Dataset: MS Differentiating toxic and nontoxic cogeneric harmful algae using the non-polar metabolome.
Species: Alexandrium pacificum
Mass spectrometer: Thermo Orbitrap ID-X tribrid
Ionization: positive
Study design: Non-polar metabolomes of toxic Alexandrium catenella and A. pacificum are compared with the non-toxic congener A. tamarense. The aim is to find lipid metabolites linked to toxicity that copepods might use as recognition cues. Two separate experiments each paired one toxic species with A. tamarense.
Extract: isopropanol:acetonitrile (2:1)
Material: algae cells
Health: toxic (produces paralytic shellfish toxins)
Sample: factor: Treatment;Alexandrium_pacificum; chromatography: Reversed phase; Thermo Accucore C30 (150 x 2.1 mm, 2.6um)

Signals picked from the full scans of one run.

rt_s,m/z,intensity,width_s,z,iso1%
33,800.604,2.0e6,2,1,53
33,814.619,1.2e6,2,1,53
33,772.572,9.4e5,2,1,50
33,490.374,7.9e5,2,1,30
33,562.374,7.6e5,2,1,36
33,462.343,5.3e5,2,1,25
33,786.588,5.0e5,2,1,48
43,223.989,2.7e6,3,1,4
43,242.000,2.0e6,3,1,29
43,265.016,1.3e6,3,1,25
43,224.990,7.0e5,3,-,-
43,337.969,6.0e5,3,1,27
44,254.987,1.5e6,3,1,19
44,284.047,1.4e6,3,1,25
44,274.018,1.3e6,3,1,27
44,231.971,1.0e6,3,-,-
44,252.144,9.2e5,4,1,19
44,190.056,8.6e5,3,-,-
44,152.036,7.7e5,3,-,-
44,261.031,7.6e5,3,1,22
44,171.067,5.3e5,3,1,13
44,157.058,5.2e5,3,-,-
45,202.180,7.8e5,3,-,-
45,263.989,6.6e5,2,-,-
45,592.372,5.9e5,4,2,59
45,246.955,5.7e5,2,-,-
45,614.385,5.7e5,4,2,78
45,166.086,5.4e5,4,-,-
45,193.089,4.9e5,3,-,-
45,195.061,4.8e5,3,-,-
45,285.145,3.8e6,4,1,16
45,213.091,2.6e6,7,1,7
45,245.113,2.6e6,4,1,7
45,184.032,2.2e6,3,1,12
45,192.159,1.3e6,4,1,15
45,298.012,1.0e6,2,-,-
45,196.008,8.1e5,2,-,-
45,202.042,7.3e5,3,-,-
45,658.411,6.3e5,4,2,74
45,525.288,6.3e5,3,1,36
45,198.005,5.9e5,3,-,-
45,300.009,5.8e5,2,-,-
45,317.043,4.7e5,2,-,-
46,349.183,2.8e6,3,1,18
46,153.034,2.7e6,3,1,14
46,393.209,2.4e6,3,1,21
46,171.044,2.3e6,6,1,11
46,305.157,1.7e6,3,1,11
46,740.464,1.2e6,4,1,44
46,437.236,1.2e6,3,1,18
46,285.025,1.1e6,4,1,25
46,267.014,1.1e6,3,1,21
46,308.041,9.2e5,3,1,26
46,784.490,7.9e5,5,1,39
46,203.062,7.4e5,3,-,-
46,481.262,7.0e5,3,1,29
46,636.398,6.9e5,4,2,55
46,569.314,6.5e5,3,1,24
46,680.425,6.4e5,4,2,60
46,166.065,6.1e5,6,-,-
46,548.346,5.2e5,3,-,-
46,375.980,4.8e5,2,-,-
46,341.037,3.6e6,3,1,7
46,371.228,3.5e6,4,1,18
46,652.411,3.2e6,4,1,35
46,696.438,2.3e6,4,1,35
46,331.008,1.6e6,3,1,26
46,409.183,1.2e6,3,1,18
46,245.067,1.2e6,2,-,-
46,365.157,1.2e6,3,-,-
46,415.254,9.3e5,3,1,23
46,342.038,7.9e5,3,-,-
46,261.131,7.3e5,3,-,-
46,335.002,6.2e5,3,-,-
46,179.074,6.1e5,7,-,-
46,312.109,5.5e5,2,-,-
46,247.064,5.4e5,2,-,-
46,453.210,5.1e5,3,-,-
47,300.202,3.5e6,3,1,11
47,321.137,2.8e6,3,1,9
47,352.066,2.0e6,3,1,18
47,239.149,1.8e6,3,-,-
47,465.046,9.8e5,3,-,-
47,332.129,8.0e5,4,-,-
47,195.123,6.7e5,3,-,-
47,241.079,5.6e5,3,-,-
47,460.312,5.3e5,3,-,-
47,453.845,2.8e6,4,-,-
47,372.259,1.7e6,3,1,18
47,416.285,1.1e6,3,1,22
47,169.110,1.1e6,3,-,-
47,328.233,9.2e5,3,-,-
47,231.048,8.5e5,4,-,-
47,340.259,8.4e5,3,1,21
47,329.134,5.8e5,6,1,20
47,467.043,4.7e5,3,-,-
48,216.123,1.2e6,3,-,-
48,724.570,9.0e5,3,1,41
48,696.538,8.2e5,3,1,27
48,905.680,6.9e5,4,1,64
48,498.401,6.4e5,3,-,-
48,267.014,6.0e5,3,-,-
48,566.428,5.0e5,4,-,-
48,272.149,1.0e6,4,-,-
48,230.139,1.0e6,3,-,-
48,244.154,8.8e5,4,-,-
48,213.112,7.4e5,3,-,-
48,247.108,5.9e5,2,-,-
49,314.196,1.6e6,4,1,15
49,227.128,1.3e6,4,-,-
49,288.181,1.2e6,6,1,16
49,332.170,7.4e5,4,1,18
49,269.138,6.9e5,4,-,-
49,286.165,6.6e5,4,-,-
49,191.107,5.4e5,4,-,-
50,316.212,2.1e6,6,1,18
50,272.186,1.7e6,4,1,15
50,300.181,1.6e6,4,1,18
50,274.165,1.6e6,4,1,14
50,209.117,5.2e5,4,-,-
50,302.196,2.6e6,4,1,19
50,346.186,7.9e5,4,-,-
50,304.212,6.5e5,6,-,-
50,299.149,5.6e5,5,-,-
50,390.212,5.5e5,7,-,-
50,290.196,5.3e5,4,-,-
50,257.138,5.1e5,5,-,-
50,255.123,4.8e5,4,-,-
51,241.143,2.3e6,3,1,14
51,332.207,2.2e6,4,1,14
51,258.170,1.9e6,5,1,14
51,328.212,1.8e6,7,1,18
51,374.217,1.7e6,7,1,28
51,330.191,1.4e6,5,1,16
51,360.202,1.4e6,8,1,18
51,223.133,1.1e6,3,-,-
51,404.228,1.1e6,6,1,21
51,205.122,1.1e6,3,-,-
51,284.186,6.4e5,3,-,-
51,522.364,6.1e5,3,-,-
51,271.154,6.0e5,6,-,-
51,358.186,6.0e5,4,-,-
51,302.160,5.5e5,4,-,-
51,326.196,5.3e5,4,-,-
51,301.165,5.1e5,5,-,-
51,281.138,5.1e5,6,-,-
51,388.197,4.8e5,4,-,-
51,360.238,3.7e6,5,1,23
51,300.217,2.6e6,4,1,18
51,404.264,2.6e6,8,1,20
51,344.207,2.5e6,6,1,17
51,358.222,2.4e6,6,1,19
51,372.238,2.4e6,7,1,21
51,376.233,1.8e6,6,1,21
51,255.159,1.7e6,4,1,17
51,386.217,1.4e6,6,1,19
51,316.175,1.3e6,6,1,21
51,400.233,1.2e6,8,1,22
51,318.227,1.2e6,5,1,18
51,356.243,1.1e6,8,1,25
51,430.244,1.1e6,7,1,22
51,237.149,9.9e5,6,-,-
51,283.154,9.2e5,8,1,17
51,372.202,8.9e5,6,-,-
51,356.207,8.6e5,6,1,19
51,416.228,8.4e5,7,1,32
51,253.143,8.2e5,4,-,-
51,342.191,8.2e5,6,1,24
51,362.217,8.0e5,6,-,-
51,239.128,7.7e5,4,-,-
51,315.180,7.5e5,3,-,-
51,460.254,7.4e5,7,1,23
51,219.138,6.9e5,4,-,-
51,402.212,6.9e5,6,-,-
51,298.201,6.8e5,4,-,-
51,311.185,6.8e5,6,-,-
51,313.165,6.2e5,6,-,-
51,428.228,5.5e5,7,-,-
51,256.154,5.3e5,4,-,-
51,374.269,4.9e5,3,-,-
51,432.223,4.8e5,5,-,-
51,314.160,4.7e5,6,-,-
51,325.165,4.7e5,6,-,-
51,420.259,4.6e5,9,-,-
52,418.244,1.3e6,7,1,22
52,348.238,9.9e5,4,-,-
52,370.222,8.4e5,9,-,-
52,560.343,7.9e5,12,-,-
52,446.238,6.6e5,6,-,-
52,327.180,6.4e5,6,1,22
52,476.285,6.3e5,12,-,-
52,462.270,6.1e5,7,1,28
52,267.159,5.2e5,8,-,-
52,334.222,4.7e5,6,-,-
52,645.413,8.0e5,4,1,50
52,341.196,5.0e5,9,-,-
53,446.275,1.6e6,9,1,32
53,390.249,1.2e6,8,-,-
53,474.270,9.9e5,8,1,23
53,384.238,8.3e5,9,1,30
